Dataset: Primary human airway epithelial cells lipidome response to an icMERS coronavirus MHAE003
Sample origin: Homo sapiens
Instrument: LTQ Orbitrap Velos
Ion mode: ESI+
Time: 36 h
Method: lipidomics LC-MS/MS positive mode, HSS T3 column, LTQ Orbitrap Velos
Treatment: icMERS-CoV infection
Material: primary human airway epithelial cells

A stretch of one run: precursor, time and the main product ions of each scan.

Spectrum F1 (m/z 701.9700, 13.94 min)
133.0855	100
177.1115	33
291.2311	26
247.2049	23
134.0889	16
121.0644	15
131.0699	14
165.0904	14
292.2339	13
147.0799	11
175.0958	11
248.2073	10
90.0628	9
102.0672	7
221.1385	7
117.0903	7
124.0801	6
209.1162	5
178.1148	5
149.0954	5
199.1250	3
193.1237	3

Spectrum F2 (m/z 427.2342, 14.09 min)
409.4507	100
269.3347	76
381.4219	62
159.1400	50
315.3657	42
410.4888	26
349.3657	25
367.4419	23
408.8000	23
205.1706	17
369.4330	15
395.4521	12
383.4003	10
353.7299	9
380.7688	8
187.2280	7
399.4663	7
379.1483	6
370.3911	6
203.2152	6
199.2554	6
261.2651	5

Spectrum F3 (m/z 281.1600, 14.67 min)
207.1619	100
205.2164	28
151.1649	18
149.1880	11
207.7725	11
221.2326	10
150.0882	9
183.2146	3
211.2251	3
239.2588	3
165.1811	3
249.0948	3
155.0555	2
145.1573	2

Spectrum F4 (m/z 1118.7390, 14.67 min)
133.0854	100
247.2048	66
291.2311	51
147.0800	21
121.0641	18
131.0696	16
165.0911	11
177.1119	11
175.0951	10
117.0908	8
149.0959	8
177.1292	7
106.9197	6
498.2409	6
113.1002	6
735.9832	6
450.6673	6
474.3732	6
187.1073	6
841.7332	6
177.1446	5
136.9492	5

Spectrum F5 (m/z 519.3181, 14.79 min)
519.3183	100
419.2296	30
136.0520	12
483.3414	12
456.3177	6
383.2529	5
379.1983	4
184.1689	3
100.0755	3
218.1299	2
302.1953	2
453.3316	2
184.0727	2
170.1534	1
124.1118	1
202.1073	1
182.1535	1
425.3006	1
162.0754	1
356.2304	1
123.1166	1
463.2549	1

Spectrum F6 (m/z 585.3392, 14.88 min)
216.1225	100
371.2168	84
585.3373	40
123.1166	38
324.2162	14
202.1069	13
227.2002	7
331.1855	6
176.0914	5
242.1381	5
159.0648	5
397.2321	4
103.0388	4
115.0387	4
298.2005	3
538.3362	3
416.2270	3

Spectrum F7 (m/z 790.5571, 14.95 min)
773.7090	100
605.7772	30
227.2498	26
359.3766	4
774.5886	4
227.8776	3

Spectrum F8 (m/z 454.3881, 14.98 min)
383.4326	100
436.4991	33
365.4373	12
401.4324	10
384.0386	7

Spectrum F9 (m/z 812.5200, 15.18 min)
103.0388	100
207.9976	31
104.0421	18
233.1895	12
277.2157	12
278.2190	12
234.1926	10
605.5483	8
147.0648	8
121.0644	7
147.0802	7
105.0429	5
165.0908	5
120.9658	5
627.5316	5
133.0856	4
279.2221	4
235.1964	3
166.0939	3
149.0957	2
148.0838	2
122.0681	2

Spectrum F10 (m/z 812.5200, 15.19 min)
795.7305	100
605.8633	32
627.8161	29
725.7535	26
794.8038	21
208.0273	21
235.1942	17
714.8390	17
279.3039	12
323.3392	11
278.3289	11
236.1555	10
321.3408	6
682.9681	6
683.7296	6
191.0755	5
324.2968	4
645.8307	4
780.8345	4
237.2269	4
280.3076	4
343.4130	4

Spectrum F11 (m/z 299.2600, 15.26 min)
199.1172	100
282.3327	64
281.2414	38
243.2576	9
225.2744	7
149.1837	6
239.2938	5
241.2432	4
290.3216	3
283.1222	3
200.2216	2
242.2422	2
240.2553	2
249.7527	2
266.7012	2
155.2043	2

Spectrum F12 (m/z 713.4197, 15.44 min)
499.5135	100
216.1654	88
581.5739	66
298.3237	39
416.3979	17
216.8665	15
538.5427	13
159.0984	6
695.8433	5
242.2862	4
459.5055	4
298.9378	3
525.5162	3
677.5804	3
704.5164	3
582.5468	2
678.6853	2
406.4979	2
367.4472	2
